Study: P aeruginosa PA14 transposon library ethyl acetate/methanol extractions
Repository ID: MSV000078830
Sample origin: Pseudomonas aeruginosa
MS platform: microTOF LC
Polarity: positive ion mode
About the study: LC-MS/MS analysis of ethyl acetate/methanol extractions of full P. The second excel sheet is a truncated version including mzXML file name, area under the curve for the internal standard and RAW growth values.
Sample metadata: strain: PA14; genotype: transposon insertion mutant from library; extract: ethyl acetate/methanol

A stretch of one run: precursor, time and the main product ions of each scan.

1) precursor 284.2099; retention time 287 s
mz_array = np.array([186.0569, 175.0625, 184.0768, 188.0713, 159.0680, 146.0607, 185.0853, 172.0776, 174.0577, 200.0733, 147.0692, 202.0883, 168.0834, 187.0603])
intensity_array = np.array([100, 42, 27, 27, 20, 17, 16, 15, 15, 10, 8, 7, 6, 6])

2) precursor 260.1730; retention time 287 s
mz_array = np.array([175.0619, 147.0685, 188.0705, 176.0666, 257.0023, 258.1543, 146.0623, 158.0668, 130.0687, 191.0849, 186.0480, 240.2803, 202.0851, 148.0612])
intensity_array = np.array([100, 71, 39, 29, 25, 24, 20, 20, 19, 19, 16, 16, 15, 14])

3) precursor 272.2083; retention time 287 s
mz_array = np.array([159.0664, 270.1819, 172.0752, 184.0760, 185.0832, 175.0612, 129.9016, 198.0952, 150.0533, 122.0546, 219.1013, 160.0725, 202.0851, 214.1293])
intensity_array = np.array([100, 82, 74, 68, 63, 38, 23, 20, 19, 16, 14, 12, 12, 12])

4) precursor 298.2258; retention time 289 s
mz_array = np.array([296.2032, 159.0696, 172.0770, 210.0929, 184.0769, 196.0754, 185.0828, 183.0702, 211.0985, 160.0738, 173.0812, 198.0938, 197.0840, 224.1114])
intensity_array = np.array([100, 85, 69, 38, 32, 17, 15, 13, 13, 11, 8, 7, 7, 6])

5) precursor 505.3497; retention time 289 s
mz_array = np.array([153.1275, 171.1389, 135.1198, 154.1390, 93.0747, 111.0848, 95.0900, 181.1642, 396.8605, 107.0810, 125.1300, 69.0828, 97.0705, 223.9493])
intensity_array = np.array([100, 45, 22, 11, 8, 7, 6, 6, 5, 5, 5, 4, 4, 4])

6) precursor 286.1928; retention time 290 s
mz_array = np.array([186.0562, 175.0639, 146.0606, 188.0713, 147.0682, 159.0685, 200.0738, 184.0758, 176.0676, 174.0565, 202.0877, 187.0580, 172.0803, 189.0775])
intensity_array = np.array([100, 70, 22, 21, 14, 12, 9, 9, 8, 7, 7, 7, 6, 5])

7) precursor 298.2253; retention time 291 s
mz_array = np.array([159.0677, 172.0780, 184.0766, 296.2014, 183.0718, 186.0865, 185.0840, 198.0914, 173.0835, 210.0935, 145.0495, 224.1114, 158.0615, 199.0977])
intensity_array = np.array([100, 86, 40, 38, 20, 18, 17, 14, 13, 11, 9, 7, 6, 6])

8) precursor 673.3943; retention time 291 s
mz_array = np.array([381.2665, 315.1070, 527.3213, 211.1358, 503.2496, 504.2459, 316.1122, 382.2650, 357.1869, 259.1016, 143.0325, 528.3257, 161.1349, 378.2652])
intensity_array = np.array([100, 77, 41, 40, 30, 19, 13, 13, 11, 9, 9, 8, 8, 7])

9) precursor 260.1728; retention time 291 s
mz_array = np.array([175.0647, 188.0703, 186.0581, 147.0701, 159.0718, 146.0648, 176.0644, 197.1146, 93.0562, 174.0545, 162.0505, 189.0776, 201.0899, 190.0820])
intensity_array = np.array([100, 37, 28, 22, 13, 11, 11, 11, 10, 10, 9, 8, 8, 7])

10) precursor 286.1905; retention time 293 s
mz_array = np.array([186.0570, 175.0639, 188.0710, 187.0592, 146.0615, 202.0881, 174.0553, 201.0798, 200.0730, 147.0683, 189.0765])
intensity_array = np.array([100, 53, 15, 14, 12, 11, 10, 9, 8, 8, 4])

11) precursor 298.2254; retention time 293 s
mz_array = np.array([184.0771, 159.0699, 172.0764, 185.0838, 198.0925, 186.0917, 296.2016, 210.0948, 160.0727, 173.0787, 168.0804, 211.0967, 183.0690, 200.1113])
intensity_array = np.array([100, 95, 94, 46, 25, 23, 22, 18, 15, 12, 11, 10, 10, 9])

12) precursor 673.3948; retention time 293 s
mz_array = np.array([381.2599, 315.1060, 211.1318, 527.3171, 169.0467, 333.1230, 503.2498, 382.2657, 357.1873, 316.1137, 504.2421, 127.0337, 569.3228, 528.3104])
intensity_array = np.array([100, 72, 24, 18, 15, 15, 15, 12, 12, 9, 9, 9, 8, 8])

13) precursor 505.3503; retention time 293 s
mz_array = np.array([153.1295, 171.1373, 135.1151, 189.1491, 97.0618, 107.0900, 224.1210, 172.1451, 503.3696, 93.0727, 69.0775, 256.7472, 95.0836, 111.1219])
intensity_array = np.array([100, 55, 25, 8, 7, 7, 6, 6, 6, 6, 5, 5, 5, 5])

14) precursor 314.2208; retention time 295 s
mz_array = np.array([312.2301, 175.0622, 188.0729, 159.0707, 172.0782, 146.0594, 174.0645, 189.0795, 198.0889, 184.0797, 176.0692, 158.0614, 173.0822, 186.0814])
intensity_array = np.array([100, 69, 43, 39, 33, 27, 16, 15, 13, 13, 12, 11, 10, 10])

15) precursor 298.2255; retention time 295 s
mz_array = np.array([184.0777, 159.0676, 172.0762, 185.0844, 296.2013, 186.0890, 173.0863, 168.0825, 210.0922, 198.0939, 197.0826, 199.0882, 160.0737, 196.0768])
intensity_array = np.array([100, 73, 49, 39, 23, 22, 16, 12, 12, 9, 5, 5, 5, 5])

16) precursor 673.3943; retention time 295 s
mz_array = np.array([381.2621, 315.1068, 527.3192, 503.2488, 382.2622, 333.1158, 528.3208, 211.1310, 286.1838, 185.0105, 316.1017, 167.0707, 182.9874, 212.1382])
intensity_array = np.array([100, 60, 30, 26, 21, 15, 14, 14, 11, 10, 9, 7, 6, 5])

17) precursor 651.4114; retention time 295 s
mz_array = np.array([153.1281, 171.1386, 135.1177, 154.1311, 239.0943, 172.1413, 275.1119, 189.1495, 257.1035, 129.0562, 153.0551])
intensity_array = np.array([100, 87, 16, 8, 7, 7, 7, 7, 4, 4, 4])

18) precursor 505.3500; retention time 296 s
mz_array = np.array([153.1286, 171.1386, 135.1185, 91.0565, 143.1163, 399.9264, 352.2489, 97.0657, 266.1357, 394.1349, 172.1424, 505.3448, 112.1229, 189.1435])
intensity_array = np.array([100, 69, 28, 9, 7, 6, 6, 6, 6, 6, 5, 5, 5, 5])

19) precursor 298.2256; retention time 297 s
mz_array = np.array([184.0767, 159.0680, 172.0761, 185.0847, 198.0924, 173.0826, 186.0905, 160.0728, 210.0916, 296.2091, 168.0848])
intensity_array = np.array([100, 84, 51, 45, 21, 19, 18, 9, 8, 8, 7])

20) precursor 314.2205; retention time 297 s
mz_array = np.array([175.0639, 312.2301, 159.0697, 188.0719, 172.0764, 189.0751, 146.0613, 202.0864, 147.0689, 174.0593, 176.0688, 160.0729, 199.1003, 296.2051])
intensity_array = np.array([100, 95, 69, 63, 29, 21, 20, 19, 17, 17, 15, 10, 10, 9])

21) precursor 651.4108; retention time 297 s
mz_array = np.array([153.1282, 171.1379, 135.1189, 154.1305, 189.1479, 172.1427, 111.0502, 171.0652, 97.0671, 129.0566, 293.1247, 111.1165, 69.0722, 239.0866])
intensity_array = np.array([100, 95, 27, 17, 12, 10, 9, 9, 9, 8, 8, 8, 7, 7])

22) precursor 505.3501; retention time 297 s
mz_array = np.array([153.1284, 135.1162, 171.1374, 172.1385, 107.0892, 83.0889, 93.0719, 181.1611, 94.0795, 81.0852, 97.0641, 154.1387, 163.1476, 71.0137])
intensity_array = np.array([100, 44, 44, 15, 11, 10, 7, 7, 7, 6, 5, 5, 5, 5])

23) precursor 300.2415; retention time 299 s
mz_array = np.array([298.2181, 159.0693, 184.0764, 172.0773, 185.0830, 173.0830, 186.0913, 198.0918, 160.0737])
intensity_array = np.array([100, 49, 41, 25, 18, 8, 6, 6, 5])

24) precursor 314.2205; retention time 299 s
mz_array = np.array([312.2318, 175.0629, 159.0679, 146.0604, 188.0711, 172.0778, 174.0546, 198.0937, 184.0770, 186.0826, 147.0674, 176.0697, 202.0845, 162.0548])
intensity_array = np.array([100, 93, 50, 49, 49, 33, 30, 22, 19, 19, 17, 17, 13, 11])

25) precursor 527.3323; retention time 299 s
mz_array = np.array([381.2602, 357.1867, 211.1306, 382.2696, 169.0485, 383.2726, 212.1226, 469.1488, 358.2025, 359.0639, 259.1216, 379.2444, 155.0759, 525.3109])
intensity_array = np.array([100, 69, 49, 17, 15, 10, 8, 8, 7, 7, 6, 6, 6, 5])

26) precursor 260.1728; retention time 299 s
mz_array = np.array([175.0634, 188.0704, 146.0609, 258.1549, 186.0546, 148.0688, 99.0648, 159.0780, 162.0502, 198.0909, 172.0836, 175.1659, 156.0776, 103.1276])
intensity_array = np.array([100, 46, 39, 39, 34, 20, 17, 17, 17, 15, 14, 14, 12, 12])

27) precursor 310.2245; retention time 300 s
mz_array = np.array([159.0699, 172.0786, 160.0726, 184.0770, 175.0610, 188.0713, 196.0766, 198.0926, 186.0954, 167.0704, 228.1365, 158.0659, 173.0898, 197.0784])
intensity_array = np.array([100, 81, 23, 21, 19, 18, 17, 16, 14, 13, 10, 9, 9, 8])

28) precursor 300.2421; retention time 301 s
mz_array = np.array([298.2179, 159.0690, 184.0764, 172.0768, 185.0836, 186.0913, 173.0839, 160.0749, 198.0931, 168.0825])
intensity_array = np.array([100, 62, 48, 41, 25, 11, 8, 7, 6, 4])

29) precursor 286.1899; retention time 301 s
mz_array = np.array([186.0558, 175.0622, 188.0724, 187.0590, 146.0626, 174.0581, 200.0709, 201.0771, 176.0672, 202.0892, 147.0703, 189.0777, 159.0684])
intensity_array = np.array([100, 65, 23, 20, 18, 16, 15, 11, 9, 9, 5, 5, 4])

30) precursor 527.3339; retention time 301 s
mz_array = np.array([381.2618, 357.1863, 211.1300, 382.2624, 169.0518, 187.0595, 329.1518, 358.1975, 116.0737, 418.2828, 227.1074, 261.1673])
intensity_array = np.array([100, 60, 41, 15, 9, 8, 7, 6, 5, 5, 4, 4])

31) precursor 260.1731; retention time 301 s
mz_array = np.array([175.0611, 186.0551, 188.0685, 130.0612, 143.0702, 146.0627, 147.0596, 159.0699, 215.0814, 133.0569, 176.0712, 200.0692])
intensity_array = np.array([100, 33, 31, 12, 11, 10, 9, 7, 7, 7, 6, 6])

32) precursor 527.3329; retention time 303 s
mz_array = np.array([211.1302, 381.2609, 357.1878, 169.0473, 382.2588, 187.0578, 358.1919, 203.0282, 212.1385, 525.2991, 171.1316, 314.2154, 136.1199, 289.1234])
intensity_array = np.array([100, 93, 64, 30, 22, 19, 10, 9, 7, 7, 6, 6, 6, 6])

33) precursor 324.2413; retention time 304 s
mz_array = np.array([172.0711, 159.0685, 198.0923, 185.0818, 184.0821, 160.0763, 190.0351, 183.0674, 199.0929, 242.1608, 174.0402, 225.1138, 95.0835, 146.0590])
intensity_array = np.array([100, 71, 66, 35, 26, 21, 16, 15, 14, 14, 12, 12, 11, 11])

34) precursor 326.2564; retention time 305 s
mz_array = np.array([324.2320, 198.0915, 172.0776, 159.0691, 186.0919, 199.0994, 184.0768, 185.0819, 160.0712, 183.0717, 173.0799, 158.0631, 146.0541, 135.0808])
intensity_array = np.array([100, 55, 50, 20, 20, 18, 18, 13, 12, 11, 10, 8, 6, 5])

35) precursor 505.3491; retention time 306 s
mz_array = np.array([153.1276, 135.1186, 171.1375, 97.0648, 154.1304, 111.1116, 95.0831, 107.0873])
intensity_array = np.array([100, 39, 29, 10, 7, 6, 5, 4])

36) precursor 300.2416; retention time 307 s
mz_array = np.array([298.2177, 159.0692, 184.0763, 172.0775, 185.0841, 186.0906, 198.0911, 160.0728, 173.0831, 168.0803])
intensity_array = np.array([100, 60, 51, 35, 19, 10, 8, 7, 7, 6])

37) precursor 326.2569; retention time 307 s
mz_array = np.array([324.2314, 172.0754, 198.0910, 184.0762, 159.0680, 185.0824, 199.1002, 173.0788, 160.0756, 200.1078, 212.1029, 183.0718])
intensity_array = np.array([100, 92, 41, 29, 25, 19, 13, 11, 11, 7, 7, 6])

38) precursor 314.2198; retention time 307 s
mz_array = np.array([175.0602, 159.0667, 188.0697, 184.0759, 146.0607, 160.0763, 312.2034, 200.0741, 186.0854, 245.1068, 189.0764, 147.0649, 172.0803, 176.0629])
intensity_array = np.array([100, 78, 48, 41, 36, 29, 27, 24, 24, 22, 22, 21, 21, 20])

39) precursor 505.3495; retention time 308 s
mz_array = np.array([153.1277, 171.1387, 135.1181, 154.1317, 172.1408, 97.0647, 111.1180, 93.0688])
intensity_array = np.array([100, 48, 23, 12, 9, 7, 5, 4])

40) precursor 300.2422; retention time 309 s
mz_array = np.array([159.0685, 298.2168, 172.0769, 184.0742, 185.0826, 160.0728, 173.0778, 186.0844, 168.0771, 146.0591, 161.0699, 175.0647, 228.1365, 242.1511])
intensity_array = np.array([100, 83, 74, 28, 25, 16, 13, 13, 10, 9, 6, 5, 5, 5])

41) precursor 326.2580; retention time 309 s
mz_array = np.array([324.2348, 172.0769, 159.0701, 198.0929, 184.0775, 185.0831, 160.0752, 173.0807, 199.0967, 186.0932, 210.0918, 183.0741, 212.1073, 168.0771])
intensity_array = np.array([100, 78, 54, 40, 37, 14, 13, 13, 12, 11, 11, 9, 6, 6])

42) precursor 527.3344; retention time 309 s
mz_array = np.array([381.2641, 357.1941, 211.1322, 382.2625, 169.0494, 359.1931, 212.1364, 365.2623, 358.1922, 263.1283, 269.1070, 329.1463, 244.1090, 134.9994])
intensity_array = np.array([100, 96, 81, 29, 13, 11, 9, 9, 9, 8, 8, 7, 6, 6])

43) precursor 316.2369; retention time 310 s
mz_array = np.array([314.2132, 159.0708, 175.0616, 172.0741, 186.0902, 158.0630, 188.0718, 198.0909, 146.0636, 174.0552, 162.0593, 120.0446, 177.0776, 105.0851])
intensity_array = np.array([100, 59, 55, 29, 25, 20, 17, 16, 15, 13, 13, 12, 9, 9])

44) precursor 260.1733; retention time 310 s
mz_array = np.array([175.0614, 147.0648, 188.0753, 186.0618, 258.1515, 146.0621, 144.0479, 131.0372, 187.0532, 148.0688, 174.0542, 120.0838, 176.0697, 212.0914])
intensity_array = np.array([100, 60, 37, 24, 21, 16, 14, 12, 12, 11, 11, 11, 10, 10])

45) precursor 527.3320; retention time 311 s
mz_array = np.array([357.1883, 381.2616, 211.1331, 382.2639, 212.1335, 286.1729, 169.0405, 358.1954, 331.1259, 488.1558, 383.2775, 188.0615, 197.0877, 391.1541])
intensity_array = np.array([100, 83, 66, 24, 8, 7, 7, 7, 6, 6, 5, 5, 5, 5])

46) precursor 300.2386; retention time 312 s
mz_array = np.array([298.2195, 159.0685, 184.0761, 185.0793, 172.0755, 173.0778, 200.0697, 175.0606, 186.0660, 228.1369, 162.1397, 199.0432, 146.0593, 81.0737])
intensity_array = np.array([100, 91, 46, 24, 24, 24, 23, 19, 15, 12, 11, 11, 10, 9])

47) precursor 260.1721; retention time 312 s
mz_array = np.array([175.0628, 146.0610, 188.0687, 174.0486, 176.0700, 186.0611, 147.0683, 117.1270, 258.1519, 232.1012, 136.0830, 189.0815, 107.0546, 187.0710])
intensity_array = np.array([100, 70, 47, 38, 37, 26, 25, 23, 23, 23, 20, 20, 16, 16])

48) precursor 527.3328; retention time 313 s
mz_array = np.array([357.1912, 381.2587, 211.1312, 382.2611, 217.1243, 359.1968, 187.0559, 358.1945, 212.1326, 158.9977, 169.0426, 175.0563, 315.1995, 119.0871])
intensity_array = np.array([100, 75, 65, 20, 7, 7, 6, 6, 6, 6, 5, 5, 5, 4])

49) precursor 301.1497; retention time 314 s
mz_array = np.array([175.0647, 298.2181, 159.0743, 184.0707, 282.1647, 299.2283, 172.0811, 173.0885, 202.0850, 200.0694, 189.0198, 298.1013, 228.1077, 265.0238])
intensity_array = np.array([100, 70, 52, 36, 33, 33, 31, 30, 25, 24, 22, 22, 20, 20])

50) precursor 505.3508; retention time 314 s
mz_array = np.array([153.1280, 171.1393, 135.1177, 154.1312, 109.1013])
intensity_array = np.array([100, 56, 34, 15, 5])

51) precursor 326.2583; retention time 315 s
mz_array = np.array([324.2345, 172.0775, 198.0922, 159.0683, 184.0774, 173.0850, 160.0774, 185.0855, 186.0933, 183.0714, 199.0970, 168.0853, 210.0990, 187.0941])
intensity_array = np.array([100, 73, 50, 47, 28, 18, 17, 15, 12, 8, 8, 7, 6, 5])

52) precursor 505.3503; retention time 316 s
mz_array = np.array([153.1295, 171.1393, 135.1195, 154.1315, 97.0660, 111.1145, 95.0890, 109.1025, 107.0864])
intensity_array = np.array([100, 56, 27, 10, 6, 5, 4, 4, 4])

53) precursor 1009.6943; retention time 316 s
mz_array = np.array([171.1398, 153.1285, 189.1505, 359.2800, 341.2700, 293.1259, 172.1420, 135.1176, 154.1311, 239.0911, 275.1165])
intensity_array = np.array([100, 51, 33, 13, 12, 11, 10, 9, 7, 5, 5])

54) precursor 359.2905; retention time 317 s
mz_array = np.array([153.1275, 135.1169, 171.1380, 95.0884, 97.0675, 81.0679, 154.1329, 101.0604, 93.0707, 109.0992, 70.0769, 83.0851, 120.0978, 82.0637])
intensity_array = np.array([100, 45, 21, 16, 13, 13, 12, 11, 10, 8, 7, 6, 6, 6])

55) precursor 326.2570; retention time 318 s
mz_array = np.array([172.0774, 324.2326, 198.0927, 159.0674, 173.0813, 184.0789, 185.0825, 186.0896, 160.0727, 183.0657, 199.1025, 145.0541, 200.1079, 168.0838])
intensity_array = np.array([100, 79, 42, 30, 23, 19, 16, 9, 9, 7, 6, 5, 5, 5])

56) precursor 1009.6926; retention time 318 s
mz_array = np.array([171.1393, 153.1281, 189.1502, 359.2802, 172.1395, 341.2718, 293.1223, 135.1164, 275.1134, 239.0914, 257.0987, 85.0297])
intensity_array = np.array([100, 56, 38, 12, 12, 10, 10, 8, 8, 5, 5, 4])

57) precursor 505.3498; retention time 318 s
mz_array = np.array([153.1280, 171.1388, 135.1185, 154.1304, 97.0668, 111.1177, 95.0857, 107.0851])
intensity_array = np.array([100, 38, 25, 9, 6, 5, 5, 4])

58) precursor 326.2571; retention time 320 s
mz_array = np.array([172.0766, 159.0657, 324.2326, 198.0942, 184.0737, 186.0957, 173.0779, 183.0648, 185.0849, 190.0350, 160.0721, 102.0367, 144.0403, 192.0288])
intensity_array = np.array([100, 64, 41, 33, 32, 28, 27, 22, 14, 13, 13, 11, 11, 11])

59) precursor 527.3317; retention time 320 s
mz_array = np.array([357.1923, 211.1336, 381.2592, 382.2630, 258.1480, 187.0621, 315.1996, 169.0537, 275.1980, 147.0701, 179.1619, 281.1700, 127.0407, 184.1012])
intensity_array = np.array([100, 93, 82, 51, 22, 21, 20, 18, 18, 17, 16, 15, 15, 15])

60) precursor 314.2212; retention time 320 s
mz_array = np.array([175.0622, 170.0996, 186.0561, 159.0674, 188.0744, 214.0884, 296.2006, 192.0678, 146.0592, 171.0960, 200.0702, 172.0789, 189.0813, 268.2095])
intensity_array = np.array([100, 56, 31, 24, 21, 18, 17, 17, 15, 13, 12, 12, 12, 12])
